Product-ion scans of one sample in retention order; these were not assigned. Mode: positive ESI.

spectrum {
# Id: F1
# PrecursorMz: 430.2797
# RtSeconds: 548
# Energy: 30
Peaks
59.0600   35, 87.9996   29,
88.1120   100, 114.8941   34,
152.9251   28, 167.1855   34
}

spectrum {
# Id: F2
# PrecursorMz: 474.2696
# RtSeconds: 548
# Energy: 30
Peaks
59.0604   36, 88.1118   100,
171.8557   31, 396.1084   36
}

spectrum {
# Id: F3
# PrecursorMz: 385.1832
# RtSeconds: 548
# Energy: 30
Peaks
88.1119   98, 97.0645   77,
109.0645   100, 198.7686   58
}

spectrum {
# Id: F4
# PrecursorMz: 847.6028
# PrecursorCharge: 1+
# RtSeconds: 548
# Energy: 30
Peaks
124.8783   7, 174.8976   8,
184.0735   19, 570.5460   100,
571.5535   10, 592.7826   8,
631.0002   7
}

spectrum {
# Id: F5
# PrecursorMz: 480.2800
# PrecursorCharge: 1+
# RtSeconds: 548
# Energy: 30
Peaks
51.5903   36, 55.8384   37,
88.1120   100, 93.5934   41,
96.3909   32, 97.0643   41,
120.5063   36, 198.9970   44
}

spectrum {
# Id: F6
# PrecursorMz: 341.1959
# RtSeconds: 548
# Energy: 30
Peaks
56.5469   87, 56.5766   83,
61.5466   87, 77.9712   80,
93.2247   100, 275.2374   88
}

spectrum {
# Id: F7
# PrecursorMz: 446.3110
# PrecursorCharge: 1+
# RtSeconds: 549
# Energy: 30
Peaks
59.0604   23, 79.5570   26,
88.1120   100, 130.3876   24,
344.9654   26
}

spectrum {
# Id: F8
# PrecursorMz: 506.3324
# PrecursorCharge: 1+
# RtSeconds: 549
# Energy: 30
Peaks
59.0604   37, 78.9477   33,
88.1119   100, 101.0590   30,
142.8197   29, 342.0530   32,
352.4036   30, 402.2861   33
}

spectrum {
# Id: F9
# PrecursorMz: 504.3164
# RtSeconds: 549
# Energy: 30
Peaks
88.1120   100, 102.1277   42,
123.0798   38, 372.1796   30,
488.5937   30
}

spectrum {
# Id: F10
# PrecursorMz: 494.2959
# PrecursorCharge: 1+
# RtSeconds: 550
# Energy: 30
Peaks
102.1274   100, 326.7389   70,
335.7246   76, 351.7308   74
}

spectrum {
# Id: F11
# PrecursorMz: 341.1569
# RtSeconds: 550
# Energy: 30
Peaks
52.0105   100, 74.2738   87,
79.1237   99, 89.2421   99,
112.9268   93, 176.3589   86
}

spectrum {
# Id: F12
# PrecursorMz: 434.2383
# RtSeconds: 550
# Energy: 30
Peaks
59.0606   36, 74.0963   62,
77.9366   35, 88.1122   100,
89.1055   32, 226.8800   36
}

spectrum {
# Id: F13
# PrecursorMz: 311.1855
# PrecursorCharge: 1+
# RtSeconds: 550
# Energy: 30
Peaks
56.2970   95, 92.2849   75,
95.0854   100, 126.7513   89,
130.4763   78
}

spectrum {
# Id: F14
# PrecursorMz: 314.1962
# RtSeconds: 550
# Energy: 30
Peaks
101.9765   97, 109.0999   100,
114.0176   98, 183.2298   100
}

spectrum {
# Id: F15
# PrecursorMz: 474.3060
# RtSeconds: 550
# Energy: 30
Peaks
59.0605   73, 65.9381   48,
88.1120   100, 101.0590   49,
102.1274   44, 123.0803   71,
188.8592   46, 219.2271   46
}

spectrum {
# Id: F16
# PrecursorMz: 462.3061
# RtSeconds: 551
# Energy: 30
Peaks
59.0607   63, 71.8780   40,
88.1122   100, 97.0647   44,
102.1280   57, 111.9677   44,
307.7698   41
}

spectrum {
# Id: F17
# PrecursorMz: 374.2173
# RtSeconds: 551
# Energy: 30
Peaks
59.0603   43, 74.0963   62,
88.1121   100, 102.1276   35
}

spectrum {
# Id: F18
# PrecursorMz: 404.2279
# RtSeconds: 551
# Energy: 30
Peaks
59.0609   42, 74.0960   47,
88.1120   100, 107.9922   46,
112.9661   59, 149.8237   45,
267.9327   52
}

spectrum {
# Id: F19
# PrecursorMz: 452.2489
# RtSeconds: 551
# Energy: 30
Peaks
99.0140   58, 133.0857   100,
239.1493   80, 247.7288   59,
317.7878   63
}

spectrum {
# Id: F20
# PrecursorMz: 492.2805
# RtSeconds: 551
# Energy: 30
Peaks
61.0181   27, 88.1116   30,
102.1276   100, 114.1234   28,
473.0777   28
}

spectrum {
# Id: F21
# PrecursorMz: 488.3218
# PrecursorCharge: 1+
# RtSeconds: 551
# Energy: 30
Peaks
62.0658   33, 88.1119   100,
99.0444   40, 102.1283   50,
108.9946   32
}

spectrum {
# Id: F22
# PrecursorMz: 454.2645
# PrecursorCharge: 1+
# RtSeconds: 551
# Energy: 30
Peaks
56.6782   100, 238.3401   98,
244.9492   90, 415.4084   95
}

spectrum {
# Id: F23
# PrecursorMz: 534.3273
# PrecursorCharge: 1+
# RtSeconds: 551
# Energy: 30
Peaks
88.1122   96, 97.0647   90,
106.1315   90, 107.9874   95,
123.9716   94, 171.7935   86,
201.1826   100
}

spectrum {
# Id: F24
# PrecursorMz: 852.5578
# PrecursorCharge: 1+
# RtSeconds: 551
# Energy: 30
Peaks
184.0737   16, 264.2993   7,
283.0190   100, 570.5473   19,
667.8765   8
}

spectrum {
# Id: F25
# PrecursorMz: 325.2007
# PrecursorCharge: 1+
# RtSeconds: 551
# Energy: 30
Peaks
51.7907   81, 91.9020   97,
95.7026   87, 167.8653   100,
176.1132   100, 180.7629   97
}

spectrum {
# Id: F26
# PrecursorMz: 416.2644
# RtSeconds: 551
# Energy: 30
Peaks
65.1238   25, 88.1121   100,
98.2392   28, 117.6583   25,
204.4873   26, 247.2277   27
}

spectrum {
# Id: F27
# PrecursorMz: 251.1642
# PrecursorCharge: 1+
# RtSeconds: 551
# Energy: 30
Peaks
53.9489   91, 56.7189   84,
60.7631   71, 100.1920   85,
114.7948   72, 114.9573   69,
187.6216   100, 189.3488   78
}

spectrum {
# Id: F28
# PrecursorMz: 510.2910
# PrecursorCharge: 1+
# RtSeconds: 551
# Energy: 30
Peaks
54.6871   81, 54.7356   84,
87.4166   96, 88.1121   100,
125.5490   100, 181.5746   86
}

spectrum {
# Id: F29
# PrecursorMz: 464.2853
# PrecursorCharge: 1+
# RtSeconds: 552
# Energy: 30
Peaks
74.0966   82, 88.1119   100,
101.0594   71, 170.9477   67,
288.9333   85
}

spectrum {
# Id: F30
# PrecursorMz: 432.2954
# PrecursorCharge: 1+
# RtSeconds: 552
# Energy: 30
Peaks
59.0604   29, 74.0962   21,
88.1117   100, 102.0372   18
}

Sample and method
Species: Caenorhabditis elegans
Mass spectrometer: Thermo Orbitrap ID-X Tribrid
Genotype: osm-8(dr170) mutant
Material: whole worms (day 1 adults)
Medium: NGM plates with OP50, 51 mM NaCl
Time: day 1 adult
Method: positive mode lipidomics, C18
This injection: sample source: C.Elegans tissue
Data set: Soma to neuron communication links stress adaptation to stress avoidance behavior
